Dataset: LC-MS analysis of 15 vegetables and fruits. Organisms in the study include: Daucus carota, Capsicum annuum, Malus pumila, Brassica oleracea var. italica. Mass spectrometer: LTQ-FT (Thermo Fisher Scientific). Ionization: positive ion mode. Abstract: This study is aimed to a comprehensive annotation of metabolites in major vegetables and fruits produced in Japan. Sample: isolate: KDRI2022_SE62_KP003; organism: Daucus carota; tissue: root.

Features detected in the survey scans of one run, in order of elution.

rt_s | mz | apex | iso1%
3761 | 736.537 | 6.8e3 | -
3761 | 839.164 | 5.5e3 | -
3761 | 199.987 | 4.8e3 | -
3773 | 244.190 | 5.1e4 | -
3773 | 226.180 | 2.7e4 | -
3773 | 266.172 | 1.1e4 | -
3773 | 749.415 | 5.1e3 | -
3773 | 371.219 | 3.3e3 | -
3777 | 748.641 | 1.4e4 | -
3777 | 517.147 | 1.1e4 | -
3777 | 339.123 | 1.1e4 | -
3781 | 535.135 | 1.6e4 | 24
3781 | 477.153 | 1.1e4 | -
3781 | 615.180 | 7.3e3 | -
3781 | 299.091 | 6.9e3 | -
3784 | 519.162 | 6.6e4 | 26
3784 | 514.206 | 2.5e4 | 30
3791 | 564.236 | 2.0e4 | -
3791 | 341.138 | 4.2e3 | -
3791 | 327.216 | 2.3e3 | -
3794 | 436.253 | 5.8e3 | -
3804 | 383.262 | 6.7e3 | -
3810 | 639.224 | 8.2e3 | -
3813 | 964.823 | 1.2e4 | -
3816 | 376.233 | 4.7e3 | -
3816 | 411.200 | 4.6e3 | -
3821 | 670.706 | 7.7e3 | -
3821 | 409.201 | 6.7e3 | -
3821 | 311.220 | 4.5e3 | -
3821 | 305.268 | 4.5e3 | -
3821 | 411.257 | 3.0e3 | -
3827 | 337.219 | 5.6e3 | -
3835 | 397.220 | 7.2e3 | -
3835 | 408.277 | 3.8e3 | -
3835 | 363.295 | 3.8e3 | -
3838 | 344.268 | 6.0e3 | -
3838 | 325.255 | 4.0e3 | -
3841 | 750.203 | 1.5e4 | -
3841 | 671.962 | 9.9e3 | -
3841 | 395.223 | 5.2e3 | -
3841 | 309.207 | 4.3e3 | -
3844 | 266.233 | 5.5e3 | -
3844 | 413.216 | 4.3e3 | -
3852 | 408.272 | 3.1e3 | -
3857 | 568.269 | 1.1e4 | -
3862 | 437.265 | 5.1e3 | -
3871 | 751.772 | 6.9e3 | -
3871 | 411.203 | 4.0e3 | -
3875 | 624.258 | 1.1e4 | -
3875 | 224.011 | 4.7e3 | -
3875 | 311.221 | 3.1e3 | -
3889 | 391.341 | 4.3e3 | -
3893 | 253.087 | 3.0e3 | -
3897 | 843.095 | 1.6e4 | -
3897 | 959.678 | 8.3e3 | -
3897 | 839.163 | 7.2e3 | -
3901 | 750.203 | 2.1e4 | -
3901 | 614.738 | 2.1e4 | -
3901 | 962.240 | 1.5e4 | -
3901 | 613.691 | 9.6e3 | -
3901 | 199.029 | 6.4e3 | -
3901 | 611.605 | 6.2e3 | -
3901 | 344.270 | 5.9e3 | -
3901 | 297.244 | 4.6e3 | -
3905 | 438.268 | 4.4e3 | -
3910 | 461.159 | 2.9e4 | 28
3910 | 501.145 | 2.6e4 | -
3910 | 634.226 | 1.7e4 | -
3910 | 639.185 | 1.1e4 | -
3910 | 670.708 | 7.4e3 | -
3910 | 391.339 | 3.5e3 | -
3914 | 655.164 | 1.3e4 | -
3914 | 411.196 | 4.7e3 | -
3914 | 371.225 | 3.9e3 | -
3919 | 397.221 | 8.7e3 | -
3923 | 640.289 | 2.1e4 | -
3923 | 615.792 | 8.8e3 | -
3927 | 369.209 | 4.8e3 | -
3927 | 199.187 | 2.3e3 | -
3931 | 666.367 | 2.0e4 | -
3931 | 568.269 | 1.8e4 | -
3931 | 392.284 | 6.8e3 | -
3938 | 435.250 | 1.3e4 | -
3946 | 536.337 | 4.7e3 | -
3958 | 967.413 | 1.0e4 | -
3962 | 533.177 | 2.1e4 | -
3962 | 528.222 | 1.7e4 | -
3965 | 380.189 | 1.3e4 | 27
3965 | 502.207 | 7.5e3 | -
3965 | 339.235 | 6.4e3 | -
3965 | 360.237 | 5.0e3 | -
3965 | 361.280 | 3.8e3 | -
3969 | 343.294 | 2.4e4 | -
3974 | 295.226 | 5.5e3 | -
3978 | 323.127 | 3.0e4 | 22
3978 | 478.161 | 1.1e4 | -
3983 | 390.303 | 3.6e3 | -
3983 | 411.257 | 3.2e3 | -
3987 | 341.138 | 7.1e3 | -
3991 | 547.195 | 5.5e3 | -
3991 | 371.224 | 4.9e3 | -
3995 | 380.225 | 4.5e3 | -
3995 | 426.291 | 4.2e3 | -
3998 | 436.253 | 1.1e4 | -
3998 | 392.227 | 3.5e3 | -
4002 | 666.368 | 2.6e4 | -
4002 | 649.345 | 1.5e4 | -
4002 | 441.209 | 1.1e4 | -
4002 | 751.771 | 8.4e3 | -
4002 | 360.237 | 6.2e3 | -
4002 | 411.254 | 5.3e3 | -
4002 | 378.249 | 5.2e3 | -
4002 | 396.223 | 3.9e3 | -
4006 | 376.234 | 4.7e3 | -
4009 | 613.798 | 1.5e4 | -
4009 | 964.827 | 1.2e4 | -
4009 | 575.189 | 7.5e3 | -
4012 | 639.178 | 3.8e4 | 37
4012 | 279.159 | 5.7e3 | -
4012 | 199.188 | 3.5e3 | -
4015 | 361.277 | 5.6e3 | -
4019 | 566.252 | 2.8e4 | -
4019 | 759.244 | 1.0e4 | 55
4019 | 959.674 | 8.8e3 | -
4023 | 380.227 | 5.8e3 | -
4023 | 408.258 | 3.2e3 | -
4028 | 395.220 | 7.3e3 | -
4034 | 397.236 | 8.0e3 | -
4034 | 413.231 | 4.5e3 | -
4042 | 655.157 | 3.4e4 | 36
4042 | 839.149 | 5.7e3 | -
4045 | 392.283 | 6.6e3 | -
4048 | 612.646 | 1.8e4 | -
4048 | 959.683 | 8.3e3 | -
4048 | 380.973 | 7.3e3 | -
4048 | 391.343 | 4.4e3 | -
4052 | 856.452 | 2.3e4 | -
4052 | 821.416 | 1.7e4 | -
4052 | 613.691 | 1.2e4 | -
4052 | 839.428 | 9.7e3 | -
4052 | 959.667 | 6.4e3 | -
4052 | 670.706 | 6.3e3 | -
4052 | 328.274 | 6.1e3 | -
4052 | 749.423 | 5.8e3 | -
4052 | 383.201 | 4.4e3 | -
4055 | 399.235 | 5.6e3 | -
4059 | 438.268 | 5.0e3 | -
4061 | 266.233 | 6.5e3 | -
4066 | 357.245 | 1.5e4 | -
4066 | 391.251 | 3.0e3 | -
4069 | 399.230 | 4.9e3 | -
4073 | 671.962 | 1.4e4 | -
4073 | 962.237 | 1.1e4 | -
4073 | 371.224 | 4.8e3 | -
4073 | 360.241 | 3.3e3 | -
4076 | 319.284 | 5.3e3 | -
4076 | 394.241 | 4.1e3 | -
4076 | 293.211 | 3.4e3 | -
4080 | 839.160 | 6.7e3 | -
4080 | 437.266 | 5.2e3 | -
4087 | 271.151 | 3.5e3 | -
4090 | 235.170 | 3.0e3 | -
4093 | 258.279 | 2.5e4 | -
4097 | 613.804 | 1.4e4 | -
4097 | 817.240 | 1.1e4 | -
4097 | 812.290 | 9.0e3 | -
4097 | 833.214 | 7.7e3 | -
4097 | 438.268 | 4.3e3 | -
4100 | 397.220 | 1.1e4 | -
4104 | 736.560 | 6.9e3 | -
4104 | 552.337 | 3.4e3 | -
4104 | 271.208 | 3.4e3 | -
4108 | 747.085 | 1.3e4 | -
4108 | 959.668 | 8.5e3 | -
4108 | 751.767 | 5.7e3 | -
4108 | 257.193 | 4.4e3 | -
4112 | 318.300 | 4.0e4 | -
4112 | 441.953 | 6.9e3 | -
4112 | 391.339 | 3.2e3 | -
4116 | 356.232 | 4.6e3 | -
4125 | 759.242 | 3.9e4 | 46
4125 | 311.222 | 5.1e3 | -
4128 | 856.454 | 2.6e4 | 40
4128 | 839.429 | 1.1e4 | -
4128 | 538.170 | 7.5e3 | -
4128 | 378.245 | 4.4e3 | -
4131 | 524.154 | 4.1e4 | 34
4131 | 507.128 | 3.6e4 | 26
4131 | 545.084 | 2.9e4 | 35
4131 | 529.111 | 1.4e4 | -
4131 | 583.254 | 1.3e4 | -
4131 | 552.187 | 8.9e3 | -
4131 | 846.076 | 5.8e3 | -
4131 | 328.275 | 5.5e3 | -
4131 | 279.158 | 4.2e3 | -
4138 | 305.269 | 3.7e3 | -
4138 | 327.218 | 3.5e3 | -
4142 | 736.568 | 6.2e3 | -
4146 | 383.258 | 8.8e3 | -
4146 | 847.064 | 8.2e3 | -
